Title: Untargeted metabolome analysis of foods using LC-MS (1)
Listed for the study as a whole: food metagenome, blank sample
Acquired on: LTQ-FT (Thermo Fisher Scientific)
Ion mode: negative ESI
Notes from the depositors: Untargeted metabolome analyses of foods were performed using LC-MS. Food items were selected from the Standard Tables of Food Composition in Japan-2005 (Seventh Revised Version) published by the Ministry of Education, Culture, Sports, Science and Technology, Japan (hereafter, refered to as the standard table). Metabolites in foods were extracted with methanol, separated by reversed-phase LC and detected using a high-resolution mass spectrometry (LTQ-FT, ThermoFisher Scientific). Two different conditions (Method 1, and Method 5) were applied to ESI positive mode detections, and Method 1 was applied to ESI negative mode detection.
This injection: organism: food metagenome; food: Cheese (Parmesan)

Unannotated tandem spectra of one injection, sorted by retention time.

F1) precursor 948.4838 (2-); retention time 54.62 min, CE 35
339.210	10
686.699	44
773.488	14
790.495	21
791.590	8
807.787	10
808.646	9
863.513	19
901.578	6
918.545	100
919.552	43
927.851	31
930.938	14
931.650	20
936.577	14
960.469	22
961.581	11
1088.645	8
1106.572	12
1203.564	8
1373.707	21
1374.733	11

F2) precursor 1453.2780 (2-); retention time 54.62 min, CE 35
1330.291	3
1395.880	4
1423.300	4
1427.196	5
1435.734	100

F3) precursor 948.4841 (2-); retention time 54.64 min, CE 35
339.342	8
686.664	42
693.489	9
773.428	10
790.457	22
791.575	9
807.966	12
863.508	20
864.543	7
918.560	100
919.548	45
927.410	18
928.045	18
930.905	14
931.558	19
936.556	15
960.500	22
961.493	13
1088.633	9
1106.527	15
1373.668	20
1374.672	14

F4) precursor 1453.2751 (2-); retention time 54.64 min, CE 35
1395.857	4
1423.158	3
1426.986	3
1435.727	100

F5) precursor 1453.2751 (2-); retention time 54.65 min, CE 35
1386.468	3
1396.474	3
1424.096	3
1427.616	2
1428.390	2
1436.514	100

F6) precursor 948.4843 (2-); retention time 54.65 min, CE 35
339.298	8
686.445	27
687.067	8
693.560	12
773.441	12
790.468	21
808.252	17
863.551	19
918.517	100
919.600	36
927.537	20
928.153	12
931.112	26
936.617	15
960.468	30
961.599	9
1016.606	8
1088.628	8
1106.505	19
1203.574	10
1373.655	18
1374.708	8

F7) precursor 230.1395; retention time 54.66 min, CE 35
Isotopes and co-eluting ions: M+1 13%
84.995	15
99.911	4
115.936	38
168.169	5
186.153	100
212.086	3

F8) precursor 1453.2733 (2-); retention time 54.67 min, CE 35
1330.548	3
1396.023	4
1423.397	2
1427.414	3
1435.945	100

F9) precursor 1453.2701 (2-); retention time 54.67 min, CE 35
1396.341	3
1428.007	3
1436.523	100

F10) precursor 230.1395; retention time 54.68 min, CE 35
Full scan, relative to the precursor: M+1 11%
84.918	15
99.929	3
115.951	40
167.981	5
184.121	3
186.086	100
212.155	3

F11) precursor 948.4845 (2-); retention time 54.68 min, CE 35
686.491	33
687.245	11
693.483	12
773.442	15
790.495	24
791.494	9
807.777	12
808.625	10
863.520	22
864.566	10
901.629	8
918.536	100
919.515	43
927.774	44
931.352	22
936.608	13
960.524	23
961.520	15
1088.570	12
1106.505	18
1373.658	17
1374.720	13

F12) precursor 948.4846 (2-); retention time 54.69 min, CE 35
339.377	10
686.623	35
693.463	6
773.501	15
790.488	22
791.475	7
807.888	12
863.523	20
901.557	7
918.542	100
919.549	27
927.674	32
931.008	20
931.613	9
936.568	13
960.502	20
961.492	7
1088.593	7
1106.493	13
1203.649	6
1373.712	21
1374.888	7

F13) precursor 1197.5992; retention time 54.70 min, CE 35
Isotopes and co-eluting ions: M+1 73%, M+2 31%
374.289	8
489.329	6
707.485	2
715.305	3
733.389	12
803.475	3
804.532	3
821.499	22
822.501	5
903.606	3
988.617	10
1032.527	23
1135.638	6
1179.025	5
1179.628	100

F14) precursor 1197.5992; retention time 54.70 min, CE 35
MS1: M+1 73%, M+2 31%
348.293	2
374.245	8
392.319	3
489.348	7
707.401	3
715.436	2
733.422	15
734.389	4
803.511	3
804.492	5
821.502	25
822.497	16
915.676	2
950.567	2
988.530	10
989.646	6
1032.434	26
1033.549	11
1135.614	5
1136.773	4
1179.564	100
1180.550	64

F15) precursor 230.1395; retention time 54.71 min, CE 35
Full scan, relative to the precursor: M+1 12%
84.978	12
99.925	4
116.034	41
168.103	5
186.092	100
212.109	3

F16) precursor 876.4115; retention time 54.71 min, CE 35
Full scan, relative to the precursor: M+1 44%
317.106	4
318.094	2
415.326	3
416.343	3
488.444	2
632.503	7
633.381	17
634.379	5
747.682	25
748.460	100
749.390	33
815.486	4
833.440	5
834.533	3
859.404	34
860.489	11

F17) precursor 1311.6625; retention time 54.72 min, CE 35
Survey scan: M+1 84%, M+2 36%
721.537	3
1064.489	3
1072.659	3
1178.542	40
1196.600	3
1211.716	17
1275.546	30
1293.586	100
1294.545	2

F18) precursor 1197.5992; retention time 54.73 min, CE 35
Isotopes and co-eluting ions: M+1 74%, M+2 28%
374.182	7
392.273	3
489.379	5
689.600	2
715.373	3
733.452	11
803.432	2
804.504	3
821.481	19
822.491	5
903.595	2
950.540	3
988.579	11
1032.515	22
1135.593	3
1179.538	100

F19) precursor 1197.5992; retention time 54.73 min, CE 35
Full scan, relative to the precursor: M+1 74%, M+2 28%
374.310	8
392.191	4
489.282	6
577.414	2
689.577	2
715.429	3
733.550	10
734.491	5
803.576	3
804.413	4
821.478	27
822.449	15
823.479	3
950.562	4
988.555	10
989.693	6
1032.464	30
1033.394	13
1135.531	4
1136.726	4
1179.597	100
1180.515	65

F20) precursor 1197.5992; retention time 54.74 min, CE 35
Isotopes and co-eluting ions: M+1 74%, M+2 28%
374.182	5
375.258	2
392.223	2
489.278	3
490.449	3
733.430	5
734.353	8
804.486	5
805.482	2
821.506	5
822.456	16
823.450	8
824.533	2
988.759	3
989.542	9
990.461	2
1032.543	6
1033.504	21
1034.603	4
1136.456	4
1180.554	100
1181.647	35

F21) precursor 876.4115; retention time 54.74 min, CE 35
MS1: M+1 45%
317.195	3
415.326	2
416.231	2
487.325	2
488.424	3
632.370	5
633.421	18
634.470	4
747.555	17
748.431	100
749.531	25
815.509	3
833.467	5
859.378	34
860.471	8

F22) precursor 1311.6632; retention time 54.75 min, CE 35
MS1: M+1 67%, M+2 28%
721.522	4
836.597	2
1064.644	2
1072.671	2
1178.069	3
1178.729	37
1211.669	19
1275.542	32
1293.625	100
1294.513	3

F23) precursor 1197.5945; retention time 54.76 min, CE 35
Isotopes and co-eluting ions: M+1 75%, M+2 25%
374.216	6
392.179	2
489.279	4
707.524	2
715.403	3
733.500	10
803.463	3
804.495	3
821.459	21
822.586	6
903.602	3
915.665	2
950.488	3
988.585	11
1032.543	22
1135.641	6
1179.560	100

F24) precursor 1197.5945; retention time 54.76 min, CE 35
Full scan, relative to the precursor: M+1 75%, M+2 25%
374.267	7
392.034	3
471.421	2
489.459	5
707.406	5
715.457	2
733.453	16
734.564	3
803.468	3
804.442	6
821.497	23
822.453	20
823.493	3
950.636	3
988.537	11
989.627	7
1032.453	24
1033.590	10
1135.571	6
1136.725	3
1179.559	100
1180.528	60

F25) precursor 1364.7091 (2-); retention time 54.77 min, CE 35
752.587	10
849.526	34
850.608	8
995.452	11
1149.041	6
1149.658	13
1158.428	100
1280.000	7
1327.160	7
1343.907	25
1347.186	21
1347.869	11
1636.742	9
1716.085	6
1716.782	12
1717.731	8
1733.816	16
1734.830	9
1844.782	10
1861.819	52
1862.905	25
1879.783	9

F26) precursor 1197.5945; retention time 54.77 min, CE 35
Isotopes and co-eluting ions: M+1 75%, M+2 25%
374.250	5
393.242	2
489.325	4
490.417	3
716.372	2
733.476	5
734.492	8
804.560	4
805.473	3
821.437	6
822.453	17
823.444	9
988.565	3
989.600	10
1032.583	5
1033.510	22
1034.490	8
1136.588	5
1137.633	2
1180.556	100
1181.554	37

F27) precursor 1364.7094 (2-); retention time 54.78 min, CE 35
431.282	8
752.488	8
849.495	26
850.495	16
995.606	10
1149.423	8
1150.232	13
1158.081	14
1158.757	100
1167.637	11
1327.873	9
1344.077	18
1344.691	11
1347.615	25
1348.308	16
1717.877	8
1734.041	10
1734.877	15
1845.813	8
1861.916	25
1862.923	45
1863.906	13

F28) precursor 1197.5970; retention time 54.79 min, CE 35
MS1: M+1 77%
374.274	5
375.318	3
392.164	3
489.361	4
490.383	2
733.450	4
734.489	6
804.532	3
805.500	3
821.465	7
822.543	15
823.476	7
989.619	8
990.626	2
1032.864	9
1033.522	17
1034.438	6
1136.520	3
1180.546	100
1181.581	31

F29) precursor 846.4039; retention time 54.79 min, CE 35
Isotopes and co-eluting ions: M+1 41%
287.109	4
376.371	2
413.372	2
415.414	9
487.308	5
602.302	13
717.432	100
784.355	4
802.483	7
828.410	24

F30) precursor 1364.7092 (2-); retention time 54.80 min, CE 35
752.599	9
849.467	33
866.830	7
995.445	13
1092.689	5
1149.397	16
1150.115	6
1158.333	100
1167.409	7
1280.000	7
1327.339	17
1344.009	19
1347.277	27
1636.989	6
1716.903	13
1733.776	17
1734.873	9
1844.866	9
1861.891	40
1862.853	32
1879.730	6
1880.782	6
